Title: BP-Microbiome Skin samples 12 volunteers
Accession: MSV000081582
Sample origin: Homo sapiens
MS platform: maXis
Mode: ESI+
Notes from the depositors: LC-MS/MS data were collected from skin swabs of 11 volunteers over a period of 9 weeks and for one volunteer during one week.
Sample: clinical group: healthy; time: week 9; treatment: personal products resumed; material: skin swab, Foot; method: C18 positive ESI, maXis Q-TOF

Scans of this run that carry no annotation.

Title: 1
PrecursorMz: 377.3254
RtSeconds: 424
moz: [101.097, 125.128, 133.087, 190.962, 195.119, 196.120, 198.132, 216.098, 216.896, 226.878, 245.110, 295.255, 296.285, 300.109, 310.166, 332.879, 339.806, 360.792, 363.308, 363.835, 375.172, 375.297]
I: [65, 62, 76, 55, 99, 76, 54, 41, 51, 49, 50, 62, 55, 50, 100, 60, 26, 62, 47, 21, 35, 83]

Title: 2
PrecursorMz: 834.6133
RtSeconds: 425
moz: [89.058, 133.087, 134.954, 184.070, 207.096, 229.873, 256.232, 259.213, 285.148, 311.178, 329.941, 349.193, 367.191, 378.232, 466.227, 475.323, 479.145, 480.329, 505.212, 515.268, 555.277, 569.325, 582.280, 700.393, 767.463, 818.624, 830.538, 834.618]
I: [55, 58, 41, 55, 40, 61, 39, 59, 40, 46, 59, 52, 39, 42, 46, 49, 41, 58, 42, 44, 53, 50, 41, 45, 51, 57, 40, 100]

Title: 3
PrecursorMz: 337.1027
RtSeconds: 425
moz: [85.066, 156.138, 171.008, 193.111, 200.943, 210.997, 226.217, 268.154, 289.214, 291.253, 303.314, 320.292, 335.026, 335.259]
I: [93, 87, 98, 100, 84, 92, 41, 79, 41, 80, 61, 92, 51, 82]

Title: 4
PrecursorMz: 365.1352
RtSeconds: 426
moz: [113.133, 142.939, 158.960, 207.159, 240.263, 255.170, 265.145, 289.731, 299.067, 323.827, 345.226, 347.327, 363.383, 365.133]
I: [23, 32, 24, 26, 27, 24, 30, 4, 28, 39, 42, 23, 31, 100]

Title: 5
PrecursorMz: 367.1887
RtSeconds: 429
moz: [93.068, 95.087, 100.048, 142.938, 160.949, 163.146, 181.948, 195.808, 207.033, 269.836, 297.199, 306.257, 309.154, 315.983, 323.115, 324.328, 325.317, 349.679, 363.300, 365.140, 367.189]
I: [27, 22, 29, 37, 19, 27, 27, 4, 4, 44, 26, 4, 25, 4, 22, 26, 29, 13, 42, 33, 100]

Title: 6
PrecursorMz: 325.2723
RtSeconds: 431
moz: [113.128, 133.099, 137.133, 155.107, 189.085, 223.162, 236.100, 272.921, 280.274, 303.178, 307.190, 307.256]
I: [32, 32, 100, 32, 41, 40, 36, 4, 41, 26, 42, 32]

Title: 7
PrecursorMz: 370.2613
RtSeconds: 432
moz: [136.122, 167.182, 174.011, 175.153, 202.106, 212.240, 220.052, 234.167, 242.186, 245.069, 247.062, 252.134, 257.072, 263.245, 273.312, 289.254, 290.308, 291.310, 311.076, 319.250, 324.328, 325.336, 326.163, 330.067, 340.205, 351.235, 368.193, 368.416]
I: [5, 42, 15, 59, 34, 54, 23, 36, 26, 38, 39, 35, 37, 31, 18, 44, 57, 30, 5, 29, 100, 28, 50, 34, 46, 24, 50, 80]

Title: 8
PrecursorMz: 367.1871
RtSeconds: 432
moz: [136.115, 156.039, 173.196, 174.011, 205.036, 259.091, 290.297, 303.161, 319.975, 321.199, 321.994, 324.325, 325.162, 332.186, 349.293, 365.135, 365.207, 365.242, 365.326, 367.190]
I: [19, 60, 40, 48, 30, 52, 42, 56, 13, 63, 7, 100, 49, 56, 52, 93, 51, 77, 55, 76]

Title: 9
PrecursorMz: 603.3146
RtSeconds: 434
moz: [163.072, 172.099, 177.111, 177.135, 179.106, 182.101, 186.063, 208.957, 211.098, 214.054, 233.192, 255.215, 298.744, 327.267, 330.746, 348.279, 409.339, 421.131, 443.340, 483.356, 483.432, 523.361, 537.342, 537.771, 560.331, 583.403, 600.367, 603.316]
I: [12, 12, 11, 16, 10, 16, 11, 11, 13, 15, 11, 16, 10, 12, 13, 10, 11, 10, 12, 23, 11, 22, 11, 11, 14, 14, 13, 100]

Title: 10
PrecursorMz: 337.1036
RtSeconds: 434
moz: [104.134, 123.115, 126.965, 132.931, 158.099, 165.086, 258.880, 319.292, 321.199, 335.254, 337.102]
I: [10, 35, 26, 4, 17, 19, 24, 32, 20, 19, 100]

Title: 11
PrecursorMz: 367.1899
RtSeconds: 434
moz: [83.081, 85.099, 99.077, 101.061, 105.071, 131.088, 138.835, 173.010, 226.959, 264.802, 290.314, 300.861, 309.148, 309.190, 319.150, 322.312, 324.326, 337.187, 337.235, 341.171, 344.186, 346.165, 360.188, 365.135, 365.189, 365.281, 365.341, 367.188]
I: [30, 13, 39, 42, 27, 23, 19, 23, 46, 25, 25, 21, 24, 36, 24, 33, 72, 32, 60, 26, 31, 34, 38, 93, 33, 32, 29, 100]

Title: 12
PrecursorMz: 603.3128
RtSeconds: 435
moz: [111.083, 165.127, 169.090, 177.106, 185.129, 223.130, 239.082, 240.093, 254.891, 284.973, 285.185, 288.187, 329.179, 340.859, 354.199, 361.253, 465.347, 479.275, 483.379, 488.687, 499.362, 523.365, 548.403, 559.312, 587.328, 600.413, 600.915, 603.311]
I: [12, 14, 9, 10, 9, 12, 20, 11, 11, 11, 11, 15, 10, 10, 11, 10, 11, 17, 10, 14, 10, 21, 9, 10, 10, 10, 23, 100]

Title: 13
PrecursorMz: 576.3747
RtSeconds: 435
moz: [97.098, 127.149, 133.087, 158.960, 175.159, 177.114, 189.110, 201.112, 207.108, 208.883, 221.139, 275.204, 283.174, 309.046, 321.199, 349.780, 371.220, 375.176, 379.338, 385.180, 392.191, 427.753, 479.393, 480.412, 496.435, 498.401, 499.437, 574.468]
I: [27, 34, 37, 31, 32, 40, 32, 29, 37, 30, 32, 33, 34, 28, 37, 27, 31, 30, 29, 34, 38, 32, 60, 40, 100, 29, 30, 32]

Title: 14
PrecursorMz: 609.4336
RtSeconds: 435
moz: [111.118, 128.148, 133.082, 144.075, 151.097, 156.079, 163.078, 177.110, 197.023, 221.142, 243.153, 266.166, 271.213, 275.268, 296.258, 330.244, 380.947, 395.355, 465.261, 480.787, 487.316, 489.826, 569.282, 600.920, 601.950, 603.896, 607.438, 609.439]
I: [48, 48, 92, 64, 48, 54, 100, 89, 47, 52, 54, 45, 43, 43, 52, 57, 46, 44, 47, 47, 51, 43, 50, 83, 53, 47, 53, 90]

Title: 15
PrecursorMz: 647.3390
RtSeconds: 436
moz: [119.090, 149.090, 159.121, 183.014, 213.165, 223.085, 232.179, 237.783, 239.088, 241.157, 270.843, 283.107, 287.148, 292.149, 307.263, 398.861, 438.352, 439.322, 440.677, 441.242, 452.237, 527.393, 528.391, 529.395, 568.400, 591.454, 599.205, 647.340]
I: [7, 8, 11, 11, 7, 9, 8, 7, 10, 9, 9, 7, 7, 7, 7, 8, 8, 8, 7, 7, 6, 22, 6, 7, 7, 6, 8, 100]

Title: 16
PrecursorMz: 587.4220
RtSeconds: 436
moz: [80.056, 89.059, 113.135, 125.081, 177.113, 177.137, 183.097, 183.122, 190.120, 193.166, 195.119, 199.119, 217.125, 221.137, 285.279, 295.683, 328.761, 330.320, 331.180, 349.772, 403.324, 460.343, 569.229, 578.906, 579.410, 580.416, 585.537, 587.416]
I: [55, 38, 44, 44, 100, 47, 42, 43, 42, 47, 39, 49, 40, 44, 38, 42, 42, 38, 42, 42, 39, 48, 44, 69, 56, 44, 46, 48]

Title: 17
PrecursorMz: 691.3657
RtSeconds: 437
moz: [95.048, 164.071, 186.978, 205.181, 223.127, 239.084, 245.138, 264.246, 285.151, 297.182, 327.249, 332.136, 347.145, 365.170, 437.258, 439.222, 571.408, 591.429, 612.406, 635.471, 635.521, 637.432, 649.139, 660.881, 672.471, 677.745, 689.440, 691.367]
I: [13, 10, 11, 10, 12, 8, 9, 9, 11, 9, 11, 9, 9, 10, 9, 9, 21, 10, 13, 10, 12, 9, 10, 9, 9, 15, 12, 100]

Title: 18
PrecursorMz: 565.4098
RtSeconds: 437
moz: [89.058, 97.102, 102.066, 124.083, 133.085, 133.103, 134.089, 155.102, 159.120, 177.111, 199.119, 243.156, 285.275, 317.703, 342.200, 349.767, 367.194, 368.765, 373.276, 406.793, 417.065, 450.264, 458.789, 547.709, 556.892, 559.510, 563.321, 565.403]
I: [38, 34, 100, 35, 67, 52, 40, 42, 41, 71, 43, 39, 39, 42, 35, 44, 40, 43, 35, 56, 38, 76, 71, 41, 98, 35, 37, 73]

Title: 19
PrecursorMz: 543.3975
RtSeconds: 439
moz: [85.105, 89.060, 133.085, 144.070, 166.084, 177.113, 187.827, 221.136, 243.149, 267.188, 274.177, 305.745, 329.233, 329.309, 339.718, 350.282, 428.270, 436.763, 437.274, 439.258, 439.780, 441.278, 487.171, 526.369, 534.886, 535.383, 537.361, 543.395]
I: [31, 33, 65, 30, 38, 58, 38, 51, 52, 30, 40, 33, 32, 58, 34, 39, 60, 34, 53, 53, 32, 59, 31, 32, 87, 100, 32, 94]

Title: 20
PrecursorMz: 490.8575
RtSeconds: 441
moz: [80.948, 89.057, 97.098, 102.063, 111.115, 117.096, 124.081, 127.075, 127.171, 133.085, 133.108, 158.963, 163.146, 164.097, 175.094, 195.136, 292.737, 311.294, 327.197, 360.271, 371.209, 377.200, 384.236, 385.242, 392.754, 399.222, 423.369, 482.344]
I: [46, 69, 34, 44, 42, 59, 50, 38, 39, 100, 45, 39, 54, 44, 37, 43, 37, 48, 45, 39, 39, 38, 54, 42, 46, 58, 60, 42]

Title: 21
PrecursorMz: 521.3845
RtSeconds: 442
moz: [89.058, 107.088, 111.114, 125.130, 193.125, 195.122, 265.168, 283.264, 295.700, 320.178, 321.121, 327.191, 329.299, 331.177, 350.773, 358.090, 371.247, 374.264, 391.341, 443.197, 478.344, 487.799, 489.306, 507.406, 512.864, 513.369, 515.345, 519.372]
I: [96, 48, 40, 41, 39, 39, 44, 46, 42, 62, 38, 39, 41, 35, 50, 48, 41, 48, 42, 39, 54, 46, 45, 36, 100, 40, 37, 35]

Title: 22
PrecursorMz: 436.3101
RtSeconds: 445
moz: [93.068, 152.989, 166.091, 169.123, 173.094, 178.118, 188.098, 210.122, 232.124, 243.118, 243.149, 251.197, 254.136, 266.951, 276.162, 287.216, 297.240, 318.200, 318.704, 339.283, 417.328, 419.248, 420.246, 425.818, 426.311, 426.492, 427.294, 427.795]
I: [21, 22, 41, 23, 28, 25, 22, 25, 42, 25, 23, 23, 25, 23, 21, 21, 20, 28, 48, 100, 66, 34, 28, 22, 24, 21, 31, 25]

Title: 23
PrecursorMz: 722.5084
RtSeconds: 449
moz: [84.989, 113.059, 115.069, 134.091, 149.095, 179.099, 219.165, 244.124, 265.161, 311.290, 328.252, 369.323, 379.264, 426.311, 441.207, 495.774, 515.229, 539.260, 559.298, 665.401, 703.272, 703.462, 718.548, 718.974, 719.458, 720.545, 720.958, 722.508]
I: [9, 8, 11, 8, 11, 8, 8, 8, 9, 10, 10, 10, 10, 10, 8, 11, 8, 8, 9, 9, 8, 11, 9, 9, 12, 11, 11, 100]

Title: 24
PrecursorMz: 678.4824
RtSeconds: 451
moz: [126.064, 175.156, 178.123, 207.119, 219.207, 223.133, 231.117, 237.158, 247.215, 251.232, 260.206, 293.213, 358.127, 375.180, 376.123, 381.863, 383.730, 404.311, 422.882, 491.331, 509.277, 594.383, 605.753, 622.468, 658.500, 676.142, 676.700, 678.483]
I: [7, 7, 6, 7, 7, 8, 9, 7, 6, 6, 6, 7, 8, 8, 8, 7, 8, 8, 8, 7, 6, 8, 7, 7, 6, 8, 7, 100]

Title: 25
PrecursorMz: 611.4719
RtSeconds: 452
moz: [89.060, 106.029, 125.095, 133.086, 137.096, 157.101, 161.118, 177.108, 193.114, 225.159, 232.073, 253.214, 269.128, 285.280, 295.232, 319.175, 343.211, 345.233, 413.387, 415.249, 430.227, 435.215, 436.360, 479.392, 485.251, 567.450, 594.465, 611.465]
I: [45, 46, 37, 98, 38, 38, 38, 54, 41, 40, 38, 39, 41, 39, 47, 38, 39, 41, 51, 46, 49, 39, 43, 42, 78, 39, 46, 100]

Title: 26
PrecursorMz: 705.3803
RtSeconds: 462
moz: [102.065, 167.072, 177.114, 184.883, 207.151, 219.136, 245.137, 251.112, 284.115, 314.275, 392.948, 407.226, 415.244, 425.318, 426.360, 429.247, 575.350, 585.430, 587.381, 601.424, 603.442, 622.845, 655.475, 687.478, 697.979, 702.619, 703.483, 705.379]
I: [11, 8, 11, 7, 7, 13, 9, 8, 10, 9, 8, 8, 8, 10, 12, 10, 8, 13, 8, 10, 9, 10, 9, 7, 10, 8, 11, 100]

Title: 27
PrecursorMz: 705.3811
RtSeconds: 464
moz: [147.116, 207.139, 211.092, 213.217, 239.152, 243.122, 251.100, 257.140, 274.892, 275.021, 413.375, 449.227, 497.369, 502.378, 517.167, 519.260, 527.015, 585.427, 603.435, 604.451, 605.449, 608.899, 625.488, 650.507, 656.392, 703.046, 703.542, 705.384]
I: [5, 5, 6, 6, 6, 5, 7, 5, 5, 5, 5, 6, 5, 5, 5, 5, 6, 17, 6, 7, 6, 5, 9, 5, 7, 5, 7, 100]

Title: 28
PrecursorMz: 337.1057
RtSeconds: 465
moz: [159.116, 184.883, 267.087, 284.691, 295.212, 298.836, 300.812, 319.275, 320.288, 337.108]
I: [44, 35, 39, 49, 33, 23, 33, 47, 38, 100]

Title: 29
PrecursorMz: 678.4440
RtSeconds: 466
moz: [89.062, 133.085, 158.973, 201.163, 216.920, 283.113, 330.894, 384.123, 422.176, 458.370, 469.089, 471.396, 500.250, 540.377, 543.308, 548.323, 581.459, 598.494, 598.573, 599.489, 600.495, 609.752, 631.767, 647.463, 674.581, 675.431, 676.359, 676.470]
I: [43, 87, 46, 39, 49, 39, 38, 39, 55, 42, 65, 53, 45, 43, 45, 45, 40, 100, 45, 59, 41, 46, 41, 44, 45, 62, 40, 42]

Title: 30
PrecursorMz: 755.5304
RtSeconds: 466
moz: [87.017, 89.056, 95.083, 113.059, 133.085, 137.126, 173.151, 221.139, 227.145, 283.262, 287.148, 289.234, 295.157, 295.693, 301.205, 333.191, 365.140, 371.944, 383.181, 385.793, 388.719, 539.348, 705.267, 752.065, 752.496, 753.085, 754.030, 755.524]
I: [42, 44, 42, 32, 40, 32, 46, 32, 54, 90, 36, 42, 32, 33, 45, 37, 36, 36, 32, 36, 34, 32, 32, 32, 36, 39, 56, 100]

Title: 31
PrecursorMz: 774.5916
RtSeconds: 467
moz: [107.090, 115.112, 127.146, 131.077, 133.093, 184.075, 211.234, 216.914, 232.051, 252.150, 256.821, 343.322, 358.805, 371.167, 391.176, 408.306, 423.332, 434.233, 447.333, 513.237, 521.280, 562.882, 676.540, 705.403, 712.461, 737.623, 758.567, 774.584]
I: [38, 49, 25, 31, 46, 28, 31, 33, 26, 43, 30, 28, 33, 29, 34, 30, 33, 44, 39, 28, 31, 30, 31, 27, 27, 31, 27, 100]

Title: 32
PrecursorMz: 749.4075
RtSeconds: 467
moz: [99.080, 115.113, 164.928, 177.116, 181.102, 203.179, 204.157, 205.954, 221.136, 222.892, 272.715, 277.088, 328.772, 369.174, 405.339, 415.244, 432.879, 450.311, 529.303, 553.363, 557.457, 559.360, 629.467, 648.464, 655.440, 729.434, 746.596, 749.403]
I: [26, 38, 21, 35, 23, 28, 29, 21, 27, 26, 25, 27, 27, 21, 26, 21, 21, 23, 21, 23, 22, 20, 38, 46, 21, 26, 24, 100]

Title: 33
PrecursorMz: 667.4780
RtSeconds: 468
moz: [85.092, 87.040, 89.059, 133.086, 144.082, 145.124, 151.153, 153.125, 175.093, 221.145, 255.164, 283.263, 284.198, 289.160, 311.143, 325.259, 338.979, 370.784, 377.219, 393.200, 435.228, 532.327, 658.931, 658.963, 659.486, 659.989, 662.441, 667.478]
I: [34, 23, 54, 81, 38, 21, 24, 24, 28, 30, 22, 100, 30, 27, 25, 25, 26, 35, 33, 22, 22, 25, 30, 44, 33, 28, 23, 97]

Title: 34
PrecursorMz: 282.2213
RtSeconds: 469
moz: [134.094, 149.127, 171.099, 176.091, 184.164, 210.137, 211.130, 212.884, 223.210, 242.855, 258.880, 262.832, 265.252, 282.222]
I: [12, 14, 10, 8, 14, 13, 14, 13, 11, 9, 9, 6, 8, 100]

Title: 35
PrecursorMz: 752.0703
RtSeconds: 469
moz: [115.072, 115.111, 173.154, 184.888, 209.118, 215.161, 217.104, 223.195, 227.157, 250.184, 251.191, 266.179, 269.713, 310.271, 365.285, 366.128, 397.211, 443.084, 501.870, 614.174, 637.206, 688.250, 701.650, 719.327, 743.550, 749.412, 749.508, 750.518]
I: [38, 54, 54, 40, 37, 41, 41, 41, 41, 41, 38, 38, 41, 40, 40, 44, 38, 41, 42, 41, 41, 48, 45, 43, 46, 100, 51, 51]

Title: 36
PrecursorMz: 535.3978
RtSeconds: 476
moz: [89.060, 102.067, 124.078, 133.087, 135.103, 140.066, 167.100, 177.108, 188.100, 210.114, 221.142, 254.143, 265.163, 274.194, 283.181, 314.321, 357.333, 363.789, 381.343, 386.199, 415.265, 505.364, 516.652, 526.897, 527.388, 529.364, 529.868, 535.405]
I: [69, 21, 18, 42, 18, 18, 18, 18, 36, 21, 32, 29, 20, 23, 21, 23, 18, 19, 19, 18, 18, 19, 18, 100, 61, 25, 62, 47]

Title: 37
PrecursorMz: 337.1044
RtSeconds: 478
moz: [135.138, 179.090, 210.114, 273.171, 294.911, 302.895, 316.974, 318.270, 318.310, 337.107]
I: [46, 27, 32, 32, 18, 30, 23, 22, 36, 100]

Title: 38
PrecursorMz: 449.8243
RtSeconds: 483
moz: [89.060, 133.085, 144.077, 156.180, 166.089, 188.100, 199.127, 203.176, 221.144, 243.152, 244.152, 266.168, 289.224, 318.195, 329.185, 341.196, 366.760, 388.272, 407.334, 420.233, 431.246, 438.855, 439.328, 440.337, 441.305, 441.317, 447.302, 448.300]
I: [34, 36, 35, 31, 46, 44, 41, 35, 37, 43, 49, 29, 35, 83, 100, 33, 33, 47, 34, 37, 29, 38, 69, 31, 33, 53, 30, 31]

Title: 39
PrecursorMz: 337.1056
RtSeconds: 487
moz: [89.058, 91.058, 113.016, 134.089, 178.017, 188.078, 201.002, 204.189, 208.877, 229.229, 268.092, 272.888, 278.861, 279.084, 335.175, 337.106]
I: [24, 33, 19, 22, 25, 3, 18, 19, 16, 3, 22, 24, 20, 20, 24, 100]

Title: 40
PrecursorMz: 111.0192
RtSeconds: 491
moz: [92.949, 97.010, 101.975]
I: [100, 81, 22]

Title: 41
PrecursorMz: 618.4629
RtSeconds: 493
moz: [89.062, 98.103, 159.076, 159.101, 161.095, 174.945, 175.098, 177.114, 226.262, 249.109, 257.235, 298.252, 306.288, 313.085, 399.294, 413.751, 428.370, 457.821, 463.877, 565.427, 597.503, 597.571, 598.466, 615.454, 615.539, 616.081, 616.787, 618.459]
I: [14, 15, 13, 12, 13, 17, 15, 17, 10, 12, 15, 17, 10, 16, 13, 11, 12, 10, 13, 11, 11, 10, 10, 14, 11, 14, 19, 100]

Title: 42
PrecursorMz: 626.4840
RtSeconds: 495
moz: [87.056, 90.064, 113.135, 117.053, 121.118, 141.162, 158.968, 177.112, 181.083, 189.033, 209.158, 253.161, 283.179, 317.151, 370.776, 415.240, 473.292, 487.782, 573.458, 582.678, 589.416, 608.521, 609.451, 609.502, 624.341, 624.435, 624.474, 626.487]
I: [23, 25, 22, 22, 34, 22, 27, 26, 22, 24, 27, 29, 25, 22, 24, 26, 33, 25, 30, 26, 31, 22, 25, 25, 22, 26, 23, 100]

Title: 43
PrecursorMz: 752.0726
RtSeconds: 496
moz: [79.973, 101.095, 115.111, 173.149, 214.153, 215.149, 233.178, 241.201, 243.174, 269.723, 270.256, 297.073, 319.250, 327.760, 339.297, 425.327, 430.290, 498.394, 538.430, 539.339, 548.366, 628.434, 646.387, 739.509, 743.536, 749.488, 750.496, 752.065]
I: [33, 31, 29, 100, 32, 37, 39, 38, 33, 30, 34, 29, 34, 40, 34, 32, 32, 37, 31, 30, 31, 34, 31, 36, 32, 55, 30, 83]

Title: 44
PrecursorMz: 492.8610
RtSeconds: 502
moz: [76.074, 101.094, 115.115, 116.112, 151.100, 173.151, 174.160, 175.127, 177.114, 185.137, 193.133, 214.159, 215.126, 215.146, 233.175, 239.140, 251.043, 255.138, 270.729, 273.211, 319.989, 328.815, 347.290, 361.166, 363.330, 371.251, 449.384, 450.391]
I: [44, 42, 96, 45, 44, 82, 53, 52, 44, 67, 55, 41, 45, 42, 48, 51, 48, 53, 60, 47, 50, 43, 43, 47, 45, 69, 100, 45]

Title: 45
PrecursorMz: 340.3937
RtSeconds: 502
moz: [88.975, 121.092, 125.004, 165.127, 228.895, 239.912, 272.918, 338.108, 340.393]
I: [7, 4, 10, 7, 7, 7, 6, 6, 100]

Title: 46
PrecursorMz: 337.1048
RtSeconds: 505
moz: [85.101, 89.058, 190.907, 191.185, 200.971, 218.242, 235.916, 286.872, 300.760, 303.199, 310.729, 312.850, 319.289, 332.183, 337.108]
I: [14, 30, 16, 15, 17, 19, 31, 17, 8, 22, 25, 29, 19, 18, 100]

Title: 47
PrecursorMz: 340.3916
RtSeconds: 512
moz: [80.955, 80.969, 153.022, 153.095, 216.931, 238.909, 262.027, 280.904, 290.808, 298.307, 301.972, 312.948, 340.393]
I: [15, 8, 8, 9, 12, 9, 9, 7, 4, 9, 12, 4, 100]

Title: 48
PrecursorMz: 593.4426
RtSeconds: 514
moz: [89.059, 117.100, 133.085, 161.141, 177.114, 211.115, 216.189, 238.160, 239.053, 251.273, 309.280, 334.288, 397.390, 399.397, 401.243, 438.148, 455.318, 458.800, 559.379, 561.360, 567.324, 570.335, 584.926, 585.426, 585.633, 585.938, 590.526, 593.443]
I: [93, 62, 52, 50, 65, 57, 54, 56, 65, 48, 47, 50, 70, 46, 50, 47, 50, 92, 50, 55, 49, 49, 100, 44, 46, 49, 47, 93]

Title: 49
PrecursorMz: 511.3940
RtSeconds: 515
moz: [90.972, 101.097, 115.112, 117.092, 119.083, 134.093, 140.061, 173.115, 173.155, 185.137, 193.144, 210.117, 214.153, 221.145, 231.189, 232.182, 233.182, 243.174, 246.147, 249.210, 289.244, 339.286, 363.796, 383.329, 422.756, 466.909, 504.872, 509.348]
I: [50, 46, 94, 100, 49, 46, 49, 43, 54, 67, 46, 59, 58, 54, 48, 62, 54, 53, 66, 57, 55, 46, 49, 47, 56, 45, 53, 57]

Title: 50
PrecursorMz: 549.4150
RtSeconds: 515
moz: [89.061, 100.120, 133.083, 134.091, 144.076, 146.091, 155.101, 168.106, 177.113, 178.118, 232.127, 253.303, 295.693, 393.925, 399.812, 406.253, 414.764, 417.239, 532.890, 533.432, 540.903, 541.409, 541.905, 542.402, 543.379, 543.886, 544.383, 549.414]
I: [34, 24, 43, 20, 31, 32, 24, 24, 30, 39, 19, 20, 29, 20, 19, 35, 38, 29, 19, 20, 100, 76, 32, 27, 58, 38, 20, 56]

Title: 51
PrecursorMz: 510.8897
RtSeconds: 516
moz: [75.017, 85.103, 89.062, 115.110, 117.089, 133.090, 155.188, 166.097, 168.039, 173.153, 232.133, 246.237, 253.104, 331.165, 366.729, 373.203, 373.716, 374.221, 381.342, 421.237, 476.372, 487.970, 494.310, 499.853, 500.343, 508.368, 508.860, 509.382]
I: [59, 56, 68, 100, 56, 56, 49, 47, 49, 94, 73, 49, 44, 48, 57, 53, 97, 71, 48, 45, 63, 58, 54, 93, 53, 61, 62, 90]
